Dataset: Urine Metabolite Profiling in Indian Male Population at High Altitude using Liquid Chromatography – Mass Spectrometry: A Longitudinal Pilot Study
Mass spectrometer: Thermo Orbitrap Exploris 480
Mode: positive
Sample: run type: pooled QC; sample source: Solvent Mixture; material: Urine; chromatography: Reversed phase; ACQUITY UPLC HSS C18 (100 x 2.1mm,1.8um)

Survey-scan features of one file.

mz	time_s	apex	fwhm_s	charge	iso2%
433.2188	393	2.3e6	7	-	-
304.1759	393	2.1e6	11	-	-
261.1489	393	2.0e6	19	-	-
503.2240	393	1.9e6	8	-	-
394.1981	394	8.1e6	6	1	-
384.1484	394	8.0e6	3	-	-
297.0909	394	6.9e6	4	-	-
288.1634	394	6.3e6	4	-	-
298.1654	394	5.9e6	4	-	-
256.1912	394	5.9e6	4	-	-
249.1238	394	5.8e6	4	-	-
162.0916	394	5.6e6	4	-	-
147.0766	394	4.0e6	5	-	-
260.1497	394	4.0e6	8	-	-
423.1983	394	2.9e6	8	-	-
197.1288	394	2.2e6	4	-	-
225.1238	394	2.1e6	7	-	-
295.1545	394	2.0e6	23	-	-
278.1061	395	1.5e7	6	-	-
242.1391	395	7.1e6	5	-	-
129.0660	395	6.8e6	5	-	-
260.0955	395	5.4e6	6	-	-
362.2081	395	5.4e6	4	-	-
175.1484	395	4.6e6	5	-	-
352.2125	395	3.9e6	12	-	-
281.1483	395	3.9e6	10	-	-
241.1551	395	3.2e6	4	-	-
289.1109	395	3.0e6	5	-	-
416.1560	395	2.9e6	8	-	-
382.2083	395	2.8e6	12	-	-
389.2177	395	2.8e6	4	-	-
232.1006	395	2.3e6	5	-	-
347.1707	396	1.1e7	5	1	-
191.1434	396	7.8e6	5	-	-
311.1495	396	6.9e6	5	-	-
281.1389	396	6.7e6	4	-	-
263.1282	396	5.4e6	5	-	-
474.1978	396	4.7e6	13	-	-
209.1539	396	4.6e6	5	-	-
153.1276	396	4.3e6	9	-	-
